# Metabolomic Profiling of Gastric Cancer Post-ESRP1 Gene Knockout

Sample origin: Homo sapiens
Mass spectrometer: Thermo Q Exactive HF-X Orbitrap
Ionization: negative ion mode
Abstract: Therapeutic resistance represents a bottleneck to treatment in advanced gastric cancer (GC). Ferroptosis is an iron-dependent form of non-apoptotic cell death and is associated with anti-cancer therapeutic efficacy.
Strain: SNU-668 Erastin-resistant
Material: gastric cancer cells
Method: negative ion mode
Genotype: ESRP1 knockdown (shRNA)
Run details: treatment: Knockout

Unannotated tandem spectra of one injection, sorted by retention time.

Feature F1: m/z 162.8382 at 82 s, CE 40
mz,intensity
162.8383,100
96.9690,12
147.0450,8
89.0234,7
78.9577,4
136.9318,2
72.0075,1
142.0173,1
93.1098,1

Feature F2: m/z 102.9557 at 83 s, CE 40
mz,intensity
74.0235,100
72.0078,63
57.0331,44

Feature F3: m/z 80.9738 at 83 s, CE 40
mz,intensity
65.9034,100
51.0797,94

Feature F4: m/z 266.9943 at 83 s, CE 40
mz,intensity
135.0303,100
136.0332,5
92.0243,4
108.0193,3

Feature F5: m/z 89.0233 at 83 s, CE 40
mz,intensity
89.0233,100
71.0128,2
87.0079,2

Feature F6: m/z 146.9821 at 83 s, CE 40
mz,intensity
89.0232,100
120.9533,34
144.9547,16
105.1453,10
121.1456,9
141.0457,8
53.9244,8

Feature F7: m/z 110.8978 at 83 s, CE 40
mz,intensity
110.8983,100
78.9581,59

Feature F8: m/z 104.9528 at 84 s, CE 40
mz,intensity
80.1588,100
70.7427,82

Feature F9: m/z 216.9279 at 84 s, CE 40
mz,intensity
96.9694,100
78.9581,85
127.8687,26
168.0430,21
198.9186,16
89.0239,8
148.9504,7
120.9527,5

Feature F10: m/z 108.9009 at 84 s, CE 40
mz,intensity
108.9007,100
78.9582,61
51.6915,44
50.0922,44
50.7116,42
58.7482,41
62.2099,40

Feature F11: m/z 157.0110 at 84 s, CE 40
mz,intensity
96.9690,100
89.0233,81
78.9578,53
130.9827,31
125.8716,17
138.9132,16
128.8990,15
129.0029,12
102.9870,11
114.9872,8

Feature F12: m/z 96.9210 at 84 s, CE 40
mz,intensity
78.9580,100

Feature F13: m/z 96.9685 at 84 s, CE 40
mz,intensity
78.9580,100
96.9692,16

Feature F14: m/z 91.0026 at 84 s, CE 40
mz,intensity
68.6274,100

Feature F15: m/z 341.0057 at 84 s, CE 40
mz,intensity
135.0304,100
267.0723,92
151.0243,24
283.0684,12
303.0685,8
303.1403,7
268.0753,7
269.2245,5
79.9127,5

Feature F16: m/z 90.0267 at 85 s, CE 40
mz,intensity
90.0269,100

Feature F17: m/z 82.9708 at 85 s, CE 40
mz,intensity
64.6186,100

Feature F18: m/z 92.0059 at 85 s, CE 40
mz,intensity
72.9061,100

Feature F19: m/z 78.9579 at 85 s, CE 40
mz,intensity
78.9580,100
78.9176,1
78.9800,1

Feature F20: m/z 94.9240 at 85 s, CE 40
mz,intensity
78.9580,100
94.9240,3

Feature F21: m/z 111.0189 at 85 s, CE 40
mz,intensity
111.0187,100
78.9576,19
59.1934,13

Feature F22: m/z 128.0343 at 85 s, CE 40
mz,intensity
128.0347,100
127.8709,11

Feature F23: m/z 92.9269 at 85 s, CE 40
mz,intensity
92.9269,100
53.7883,3
51.4434,3
60.5777,3
80.1467,3
68.4212,3

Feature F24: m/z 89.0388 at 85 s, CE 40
mz,intensity
71.0129,100
87.0075,68

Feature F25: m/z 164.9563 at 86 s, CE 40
mz,intensity
96.9691,100
78.9580,43
136.9301,15
89.0234,12
120.9535,7
92.9259,4
121.0653,4
148.0486,4
70.9053,3

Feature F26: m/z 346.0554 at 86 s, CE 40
mz,intensity
211.0003,100
78.9575,67
346.0544,30
134.0463,22
96.9673,14
222.1688,9

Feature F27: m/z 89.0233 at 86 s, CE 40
mz,intensity
89.0233,100
71.0126,2
87.0076,2

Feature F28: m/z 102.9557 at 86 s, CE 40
mz,intensity
74.0235,100
72.0080,55
54.9378,32
57.0337,27

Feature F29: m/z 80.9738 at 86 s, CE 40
mz,intensity
80.9159,100
80.9623,99
80.9720,24

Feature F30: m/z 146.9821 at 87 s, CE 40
mz,intensity
89.0233,100
120.9536,26
144.9539,11
104.9592,8
54.9145,6
80.0752,5
